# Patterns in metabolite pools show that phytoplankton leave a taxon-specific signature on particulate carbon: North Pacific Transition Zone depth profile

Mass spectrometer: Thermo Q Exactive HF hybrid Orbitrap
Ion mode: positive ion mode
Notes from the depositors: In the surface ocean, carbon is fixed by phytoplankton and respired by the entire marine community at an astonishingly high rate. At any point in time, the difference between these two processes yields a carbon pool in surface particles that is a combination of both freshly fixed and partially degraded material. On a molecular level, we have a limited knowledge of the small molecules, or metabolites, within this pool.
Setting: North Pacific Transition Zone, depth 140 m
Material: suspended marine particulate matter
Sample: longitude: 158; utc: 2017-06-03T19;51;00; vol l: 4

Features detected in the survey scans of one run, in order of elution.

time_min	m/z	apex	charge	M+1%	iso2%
15.03	205.993	4.9e4	-	-	-
15.03	820.793	4.5e4	-	-	-
15.05	263.054	1.1e5	-	-	-
15.05	382.972	4.8e4	-	-	-
15.05	124.076	4.5e4	-	-	-
15.05	335.964	3.9e4	-	-	-
15.06	396.914	1.5e5	1	35	-
15.06	406.984	1.2e5	-	-	-
15.06	247.019	8.6e4	-	-	-
15.06	147.977	6.2e4	-	-	-
15.06	142.086	5.1e4	-	-	-
15.06	356.937	4.9e4	-	-	-
15.08	131.081	6.2e4	-	-	-
15.08	195.088	5.1e4	-	-	-
15.09	115.059	1.5e5	-	-	-
15.11	631.832	4.7e4	-	-	-
15.11	75.100	4.4e4	-	-	-
15.12	368.905	4.6e4	-	-	-
15.12	247.166	4.5e4	-	-	-
15.12	323.935	4.2e4	-	-	-
15.14	193.134	5.5e4	-	-	-
15.14	383.968	5.2e4	-	-	-
15.15	264.013	1.7e5	-	-	-
15.15	306.975	7.4e4	-	-	-
15.15	326.926	4.5e4	-	-	-
15.15	347.983	4.2e4	-	-	-
15.17	379.938	7.3e4	-	-	-
15.17	436.879	6.7e4	-	-	-
15.17	160.097	5.2e4	-	-	-
15.17	227.531	5.0e4	-	-	-
15.17	261.989	4.5e4	-	-	-
15.17	398.910	4.2e4	-	-	-
15.17	168.113	4.0e4	-	-	-
15.18	405.988	1.3e5	-	-	-
15.18	322.934	1.0e5	-	-	-
15.18	340.944	9.6e4	-	-	-
15.18	302.014	7.0e4	-	-	-
15.18	167.050	4.7e4	-	-	-
15.18	122.060	4.3e4	-	-	-
15.18	270.279	3.7e4	-	-	-
15.18	177.054	3.6e4	-	-	-
15.20	115.060	1.4e5	-	-	-
15.20	326.031	7.3e4	-	-	-
15.20	287.002	7.3e4	-	-	-
15.20	521.897	7.2e4	1	49	-
15.20	116.071	5.1e4	-	-	-
15.20	545.898	5.1e4	-	-	-
15.20	266.006	4.9e4	-	-	-
15.20	399.911	4.1e4	-	-	-
15.20	154.097	3.6e4	-	-	-
15.20	187.144	3.5e4	-	-	-
15.21	266.977	6.9e4	-	-	-
15.21	312.909	6.5e4	-	-	-
15.21	101.108	4.4e4	-	-	-
15.21	104.107	3.7e4	-	-	-
15.23	364.961	1.7e5	-	-	-
15.23	365.957	1.6e5	-	-	-
15.23	85.085	4.9e4	-	-	-
15.23	126.077	4.4e4	-	-	-
15.23	262.985	4.4e4	-	-	-
15.23	313.176	4.3e4	-	-	-
15.23	356.279	4.3e4	-	-	-
15.26	388.928	5.6e4	-	-	-
15.27	325.030	2.0e5	-	-	-
15.27	322.946	1.2e5	-	-	-
15.27	263.029	7.2e4	-	-	-
15.27	373.058	6.1e4	-	-	-
15.27	84.058	6.1e4	-	-	-
15.27	322.847	3.4e4	-	-	-
15.29	223.023	7.3e4	-	-	-
15.29	257.149	5.4e4	-	-	-
15.29	148.087	5.2e4	-	-	-
15.29	447.930	5.2e4	-	-	-
15.29	287.998	4.9e4	-	-	-
15.29	523.895	4.6e4	-	-	-
15.29	382.972	4.1e4	-	-	-
15.29	195.088	4.1e4	-	-	-
15.29	135.102	4.1e4	-	-	-
15.29	441.938	4.0e4	-	-	-
15.29	115.095	3.6e4	-	-	-
15.29	404.941	3.5e4	-	-	-
15.30	299.981	1.6e5	-	-	-
15.30	115.060	9.2e4	-	-	-
15.30	187.144	4.6e4	-	-	-
15.30	281.920	4.4e4	-	-	-
15.30	301.978	4.1e4	-	-	-
15.30	369.020	3.7e4	-	-	-
15.30	189.113	3.4e4	-	-	-
15.32	258.955	6.5e4	-	-	-
15.32	305.978	6.0e4	-	-	-
15.32	208.074	4.9e4	-	-	-
15.32	116.118	4.0e4	-	-	-
15.33	470.901	7.0e4	-	-	-
15.33	168.077	4.1e4	-	-	-
15.35	276.196	1.7e5	-	-	-
15.35	260.987	1.5e5	-	-	-
15.35	468.904	1.5e5	-	-	-
15.35	115.059	1.1e5	-	-	-
15.35	364.945	6.4e4	-	-	-
15.35	162.971	3.9e4	-	-	-
